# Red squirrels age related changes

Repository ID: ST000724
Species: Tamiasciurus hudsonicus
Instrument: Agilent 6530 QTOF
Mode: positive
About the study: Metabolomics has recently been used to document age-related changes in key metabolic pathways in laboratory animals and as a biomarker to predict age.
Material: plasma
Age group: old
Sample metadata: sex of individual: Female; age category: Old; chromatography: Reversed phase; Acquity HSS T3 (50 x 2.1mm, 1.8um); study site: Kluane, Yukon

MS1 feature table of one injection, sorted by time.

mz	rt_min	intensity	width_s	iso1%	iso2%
398.327	20.70	5.8e3	5	38	-
643.418	20.70	4.3e3	3	-	-
433.231	20.70	3.2e3	3	-	-
317.211	20.71	1.9e4	4	21	-
277.214	20.72	7.7e3	3	21	-
300.289	20.72	4.6e3	6	28	-
300.291	20.72	4.3e3	4	-	-
704.414	20.73	1.2e4	12	40	-
289.163	20.73	8.3e3	4	-	-
241.183	20.74	7.6e3	5	19	-
291.202	20.74	3.9e3	10	21	-
443.243	20.74	3.3e3	6	-	-
265.183	20.74	3.2e3	4	-	-
367.246	20.75	7.0e3	9	-	-
390.234	20.75	5.2e3	13	-	-
328.249	20.76	4.2e3	9	-	-
567.165	20.76	4.2e3	5	33	-
125.096	20.77	3.8e3	4	-	-
195.602	20.77	4.5e3	7	29	-
360.273	20.77	3.8e3	4	-	-
419.243	20.77	3.6e3	13	-	-
332.234	20.78	5.1e3	5	-	-
275.172	20.78	5.0e3	3	-	-
142.966	20.79	3.5e3	2	-	-
288.652	20.80	4.0e3	10	-	-
149.023	20.81	1.0e4	5	11	-
397.226	20.81	4.2e3	4	-	-
57.071	20.81	4.0e3	7	-	-
579.296	20.81	3.8e3	4	51	-
558.318	20.82	8.3e3	5	35	-
345.206	20.82	6.3e3	4	31	-
376.306	20.82	5.5e3	8	-	-
187.133	20.82	4.2e3	5	-	-
371.223	20.82	4.2e3	16	30	-
287.644	20.82	7.5e3	8	35	-
305.175	20.83	9.8e3	4	17	-
251.169	20.84	6.2e3	3	-	-
351.247	20.85	5.3e3	13	-	-
555.321	20.86	5.2e3	4	31	-
155.046	20.86	3.3e3	5	-	-
446.348	20.87	1.0e4	5	-	-
373.235	20.87	9.5e3	7	-	-
211.111	20.87	9.2e3	4	13	-
312.230	20.87	4.6e3	5	-	-
313.145	20.87	1.0e4	5	23	-
413.224	20.87	4.2e3	8	-	-
447.344	20.87	3.6e3	4	-	-
281.246	20.88	6.6e3	4	-	-
335.218	20.89	7.9e3	10	25	-
385.222	20.89	4.4e3	5	26	-
291.222	20.94	5.8e3	2	-	-
317.210	20.94	5.1e3	5	-	-
205.086	20.97	1.9e4	4	14	-
149.023	20.97	1.7e4	4	11	-
538.350	20.97	1.1e4	5	26	-
579.296	20.97	9.1e3	3	43	-
447.312	20.97	1.5e4	4	30	-
469.294	20.97	8.3e3	5	33	-
665.368	20.97	4.3e3	4	40	-
429.301	20.97	3.6e3	5	-	-
353.231	20.99	4.9e3	5	26	-
363.218	21.02	5.9e3	16	-	-
315.200	21.02	1.2e4	3	-	-
431.289	21.02	6.2e3	4	28	-
291.200	21.02	4.6e3	9	-	-
297.242	21.03	5.4e3	4	25	-
371.223	21.03	3.5e3	9	-	-
373.249	21.04	6.9e3	3	29	23
345.208	21.05	1.2e4	4	-	-
323.219	21.05	7.1e3	5	-	-
379.217	21.05	4.6e3	3	-	-
515.371	21.07	7.1e3	4	36	-
305.243	21.07	4.4e3	4	-	-
536.335	21.08	1.8e4	4	32	-
558.319	21.08	1.1e4	4	37	-
501.317	21.08	4.5e3	6	37	-
287.646	21.08	3.8e3	3	33	-
704.413	21.09	4.5e3	9	39	-
379.220	21.10	6.3e3	3	-	-
302.305	21.12	8.2e3	4	24	-
378.241	21.12	6.0e3	7	-	-
382.262	21.12	3.4e3	13	-	-
443.278	21.13	1.2e4	5	32	-
385.270	21.13	5.4e3	3	37	-
393.260	21.14	9.2e3	5	25	-
273.186	21.14	4.4e3	4	-	-
289.180	21.14	3.9e3	12	-	-
140.990	21.14	3.4e3	4	-	-
297.242	21.16	4.9e3	11	23	-
421.256	21.16	4.2e3	23	-	-
419.243	21.17	1.3e4	19	28	-
423.230	21.17	1.9e4	4	24	13
279.227	21.17	7.5e3	4	22	-
401.236	21.17	5.1e3	4	-	-
311.213	21.17	3.5e3	5	-	-
319.225	21.19	1.1e4	6	23	27
558.318	21.20	6.1e3	5	-	-
580.305	21.20	3.4e3	4	37	-
266.144	21.21	4.8e3	3	-	-
313.140	21.21	3.4e3	4	-	-
325.147	21.21	3.2e3	3	-	-
301.217	21.22	1.2e4	7	21	-
405.260	21.22	6.3e3	11	31	22
348.227	21.22	3.8e3	7	-	-
253.216	21.23	1.1e4	5	19	-
271.226	21.23	4.6e3	8	17	-
359.222	21.23	4.6e3	9	-	-
510.320	21.23	3.7e3	4	-	-
323.225	21.23	3.2e3	7	-	-
345.207	21.24	6.9e3	4	-	-
193.159	21.27	1.1e4	4	15	-
378.257	21.27	4.7e3	4	-	-
175.147	21.27	3.5e3	4	-	-
357.278	21.27	7.8e3	5	-	-
562.350	21.27	6.0e3	16	-	-
363.221	21.27	5.4e3	5	-	-
361.234	21.27	4.0e3	18	-	-
395.248	21.27	3.6e3	9	-	-
369.261	21.27	3.3e3	5	-	-
183.173	21.28	1.1e4	5	16	-
243.195	21.28	9.3e3	5	19	-
540.366	21.28	5.7e3	5	45	-
457.325	21.28	3.5e3	3	-	-
281.246	21.29	1.3e4	3	21	-
357.206	21.29	1.1e4	4	-	-
299.257	21.29	5.2e3	4	-	-
269.211	21.30	8.8e3	5	19	-
283.229	21.30	4.4e3	4	-	-
276.199	21.31	3.2e3	5	-	-
389.231	21.32	1.1e4	7	26	-
402.357	21.32	5.8e3	4	37	-
182.096	21.33	9.9e3	5	28	-
202.610	21.33	4.5e3	4	34	-
371.323	21.34	1.0e4	4	-	-
363.215	21.34	6.2e3	3	31	-
307.227	21.35	1.8e4	5	20	-
309.241	21.35	1.6e4	4	25	-
344.280	21.35	7.9e3	5	-	-
308.228	21.35	4.2e3	5	-	-
409.201	21.35	3.5e3	3	-	-
372.345	21.37	1.3e4	4	-	-
403.217	21.37	4.8e3	2	-	-
317.210	21.39	1.7e4	4	21	-
730.426	21.39	3.5e3	9	42	-
289.179	21.41	5.1e3	4	-	-
492.308	21.41	3.5e3	5	-	-
333.215	21.41	3.5e3	6	-	-
468.310	21.42	9.5e3	4	-	-
288.654	21.42	5.0e3	5	-	-
560.334	21.43	1.5e4	4	31	-
116.986	21.44	6.0e3	260	-	-
395.273	21.44	4.9e3	6	26	-
253.216	21.45	4.9e3	5	-	-
271.226	21.45	3.3e3	5	-	-
335.222	21.46	1.1e4	8	24	-
305.212	21.46	8.6e3	7	-	-
391.240	21.46	5.0e3	4	-	-
237.219	21.46	3.3e3	3	-	-
335.218	21.47	1.3e4	4	21	-
255.232	21.47	1.2e4	4	-	-
247.227	21.47	7.6e3	4	-	-
370.293	21.47	6.7e3	6	-	-
297.242	21.47	5.8e3	13	24	-
467.305	21.47	3.7e3	5	-	-
313.235	21.47	3.3e3	6	-	-
357.262	21.47	6.0e3	3	-	-
405.262	21.48	1.6e4	5	30	24
345.206	21.48	1.3e4	4	-	-
373.237	21.51	1.7e4	6	-	-
393.261	21.52	1.8e4	7	-	-
421.235	21.52	8.8e3	3	-	-
372.310	21.52	5.9e3	8	-	-
399.251	21.52	4.7e3	4	-	-
358.294	21.52	4.1e3	5	-	-
389.233	21.52	3.5e3	8	-	-
531.316	21.53	6.2e3	4	-	-
777.406	21.54	1.1e4	6	50	17
561.377	21.54	6.6e3	6	-	-
493.359	21.54	5.5e3	3	-	-
451.757	21.54	4.9e3	11	-	-
359.223	21.54	3.3e3	6	-	-
864.556	21.55	1.1e4	9	45	-
398.362	21.55	1.0e4	4	30	-
365.222	21.55	4.9e3	7	-	-
344.214	21.56	8.2e3	3	-	-
663.422	21.56	7.7e3	5	60	-
339.197	21.56	7.5e3	5	26	-
371.221	21.56	6.9e3	11	-	-
405.181	21.56	4.6e3	5	-	-
185.115	21.56	3.4e3	7	-	-
299.203	21.56	3.4e3	4	-	-
227.165	21.57	1.8e4	5	15	-
409.193	21.57	1.0e4	4	30	-
155.109	21.57	9.1e3	6	18	-
407.188	21.57	4.7e3	5	-	-
394.261	21.57	4.1e3	7	-	-
346.230	21.57	4.0e3	4	38	-
161.570	21.57	4.0e3	6	-	-
415.218	21.57	3.6e3	3	-	-
241.181	21.57	1.7e4	4	-	-
187.133	21.57	1.6e4	6	14	-
291.237	21.57	1.5e4	3	-	-
207.174	21.57	1.4e4	4	17	-
345.219	21.57	8.5e3	5	48	-
427.170	21.57	7.6e3	5	28	66
203.617	21.57	4.8e3	8	-	-
425.166	21.57	4.1e3	6	-	-
331.239	21.57	3.9e3	5	-	-
371.286	21.57	3.9e3	3	-	-
195.136	21.57	3.7e3	4	-	-
674.443	21.57	3.7e3	3	-	-
202.609	21.58	1.1e4	6	-	-
370.296	21.58	9.7e3	7	-	-
183.104	21.58	7.3e3	8	24	-
411.209	21.58	6.2e3	4	38	-
356.279	21.58	5.5e3	7	-	-
275.201	21.58	4.6e3	6	-	-
344.713	21.58	3.9e3	5	-	-
732.441	21.58	3.7e3	32	66	-
160.562	21.59	5.3e3	4	-	-
659.418	21.59	3.2e3	6	-	-
688.419	21.60	6.1e3	13	45	-
297.238	21.60	5.0e3	3	-	-
361.236	21.61	7.7e3	4	30	-
611.428	21.61	7.5e3	4	41	-
187.604	21.61	6.7e3	4	-	-
395.273	21.61	6.3e3	6	-	-
333.180	21.61	6.0e3	2	-	-
455.311	21.61	5.5e3	6	-	-
442.766	21.61	3.4e3	13	-	-
315.195	21.62	1.3e4	4	22	-
375.251	21.62	7.3e3	15	-	-
450.751	21.62	7.1e3	16	-	-
451.261	21.62	4.6e3	18	-	-
884.527	21.62	1.1e4	20	52	-
406.264	21.62	3.3e3	10	-	-
546.292	21.63	3.9e3	4	-	-
439.314	21.63	3.5e3	3	-	-
501.319	21.64	1.1e4	4	35	-
260.155	21.64	3.5e3	4	-	-
357.263	21.65	1.6e4	4	22	-
253.632	21.65	9.3e3	3	26	-
860.527	21.65	5.6e3	20	-	-
445.330	21.66	1.3e4	4	39	-
498.377	21.66	6.5e3	4	-	-
440.314	21.66	3.6e3	3	-	-
676.418	21.67	4.2e3	10	56	-
742.429	21.67	4.0e3	5	46	-
365.239	21.68	4.3e3	9	-	-
394.265	21.68	4.0e3	5	-	-
564.363	21.68	3.6e3	11	-	-
187.604	21.69	8.8e3	3	-	-
297.240	21.69	6.9e3	6	-	-
281.237	21.69	4.3e3	11	-	-
255.232	21.69	4.1e3	4	-	-
340.284	21.69	4.0e3	3	-	-
353.256	21.69	3.9e3	5	-	-
341.211	21.70	1.1e4	4	25	-
333.204	21.70	7.8e3	3	-	-
322.270	21.70	6.2e3	4	-	-
282.278	21.70	4.2e3	4	-	-
635.423	21.70	3.7e3	4	-	-
593.366	21.70	3.3e3	7	54	-
540.314	21.71	5.7e3	2	41	-
309.238	21.71	5.0e3	5	-	-
409.287	21.71	3.7e3	7	-	-
518.325	21.72	1.8e4	4	31	-
401.287	21.72	1.2e4	3	-	-
357.269	21.72	8.0e3	4	-	-
741.527	21.72	1.8e4	3	49	-
757.522	21.72	1.1e4	3	59	-
925.559	21.73	1.9e4	3	52	49
507.271	21.73	7.0e3	3	46	-
443.278	21.73	4.9e3	4	-	-
525.247	21.73	4.6e3	3	-	-
222.128	21.73	3.7e3	4	-	-
251.647	21.74	8.1e3	4	40	-
461.270	21.74	4.6e3	5	44	-
471.305	21.74	4.4e3	9	-	-
451.268	21.74	4.0e3	2	-	-
429.299	21.75	1.4e4	4	29	-
280.162	21.75	4.0e3	4	-	-
371.286	21.76	8.3e3	4	-	-
333.238	21.76	6.2e3	10	28	-
425.239	21.76	5.1e3	3	-	-
730.427	21.76	3.9e3	19	47	-
706.428	21.76	3.6e3	13	52	-
331.224	21.76	3.6e3	6	-	-
371.221	21.77	1.9e4	4	26	-
485.319	21.77	5.0e3	6	-	-
431.273	21.77	3.4e3	5	-	-
351.250	21.77	1.8e4	4	22	-
377.262	21.77	6.2e3	4	-	-
495.326	21.77	6.0e3	7	-	-
282.277	21.77	5.0e3	3	-	-
453.291	21.77	3.9e3	11	-	-
403.251	21.77	3.8e3	4	-	-
303.231	21.77	3.8e3	11	-	-
143.960	21.78	1.8e4	59	-	-
99.969	21.78	6.7e3	39	-	-
343.225	21.78	6.0e3	6	-	-
397.238	21.78	4.6e3	6	39	-
417.269	21.78	3.3e3	8	-	-
111.117	21.79	1.8e4	3	-	-
287.223	21.79	9.2e3	3	-	-
304.248	21.79	7.2e3	3	-	-
305.224	21.80	7.3e3	5	24	-
186.982	21.80	6.9e3	41	-	-
283.240	21.80	3.4e3	3	-	-
184.986	21.81	1.7e4	45	-	-
393.263	21.81	1.0e4	4	-	-
489.326	21.81	9.6e3	3	-	-
305.229	21.81	7.3e3	4	24	-
145.955	21.81	7.3e3	41	-	-
483.313	21.81	6.5e3	4	-	-
372.279	21.81	6.2e3	3	-	-
140.994	21.81	5.6e3	43	-	-
449.285	21.81	3.7e3	4	-	-
369.384	21.82	1.3e4	4	-	-
375.250	21.82	8.5e3	6	-	-
409.289	21.82	4.9e3	5	-	-
489.800	21.82	3.8e3	4	-	-
451.279	21.82	3.6e3	8	-	-
391.250	21.82	3.3e3	6	-	-
430.389	21.82	4.6e3	2	-	-
469.296	21.82	3.9e3	3	-	-
455.313	21.82	3.6e3	9	-	-
744.445	21.83	8.1e3	8	49	-
426.239	21.83	5.8e3	5	-	-
402.242	21.83	4.8e3	4	-	-
339.249	21.83	4.5e3	5	-	-
746.455	21.83	4.2e3	11	59	-
263.233	21.83	3.9e3	6	-	-
370.377	21.83	3.7e3	6	-	-
280.159	21.84	1.9e4	4	19	-
239.134	21.84	9.0e3	4	-	-
542.323	21.84	9.0e3	5	42	22
361.237	21.84	8.6e3	3	34	-
692.444	21.84	6.0e3	6	55	30
533.367	21.84	5.7e3	3	-	-
296.132	21.84	5.4e3	4	-	-
339.245	21.84	5.0e3	4	-	-
298.135	21.84	5.0e3	4	-	-
211.135	21.84	4.9e3	3	-	-
280.230	21.84	4.9e3	3	-	-
285.139	21.84	4.2e3	4	-	-
443.291	21.84	4.0e3	3	-	-
403.240	21.84	3.5e3	3	-	-
202.609	21.85	1.1e4	4	-	-
690.433	21.85	1.0e4	7	45	-
293.214	21.85	9.7e3	7	-	-
182.096	21.85	7.7e3	4	-	-
409.195	21.85	6.5e3	4	-	-
513.353	21.85	5.4e3	4	-	-
563.360	21.85	4.4e3	3	-	-
665.436	21.85	3.7e3	4	-	-
493.312	21.85	3.7e3	5	-	-
340.164	21.85	3.3e3	4	-	-
400.379	21.86	1.1e4	4	28	-
370.296	21.86	9.9e3	5	-	-
125.096	21.86	6.6e3	3	-	-
512.337	21.86	5.8e3	3	-	-
356.279	21.86	4.9e3	4	-	-
275.201	21.86	4.8e3	4	-	-
709.435	21.86	4.4e3	3	-	-
506.323	21.86	4.1e3	6	-	-
440.755	21.86	3.8e3	5	-	-
74.097	21.86	3.6e3	5	-	-
278.640	21.87	1.3e4	4	32	-
201.090	21.87	4.1e3	2	-	-
748.435	21.87	3.7e3	3	-	-
701.423	21.87	3.4e3	4	-	-
712.418	21.87	3.4e3	8	-	-
459.752	21.87	3.4e3	3	58	-
504.309	21.87	8.3e3	3	50	-
577.391	21.87	4.5e3	3	-	-
537.340	21.87	4.3e3	3	-	-
459.271	21.87	3.4e3	5	-	-
335.200	21.88	7.0e3	3	-	-
453.297	21.88	6.0e3	3	-	-
188.612	21.88	5.9e3	4	-	-
317.210	21.89	1.6e4	2	-	-
183.138	21.89	1.3e4	2	-	-
277.217	21.89	1.1e4	2	-	-
299.258	21.89	6.2e3	3	-	-
497.323	21.89	3.7e3	7	-	-
467.759	21.89	3.6e3	4	-	-
283.234	21.89	3.3e3	5	-	-
902.542	21.89	3.2e3	13	-	-
914.546	21.90	4.8e3	17	-	-
763.440	21.91	3.7e3	4	-	-
867.526	21.91	3.2e3	6	-	-
782.429	21.92	1.4e4	4	27	-
801.407	21.92	1.3e4	4	-	-
878.567	21.92	8.3e3	11	52	-
731.417	21.92	5.6e3	5	-	-
797.395	21.92	5.3e3	2	-	-
815.362	21.92	4.7e3	2	-	-
720.450	21.92	3.9e3	5	-	-
735.421	21.92	3.5e3	6	-	-
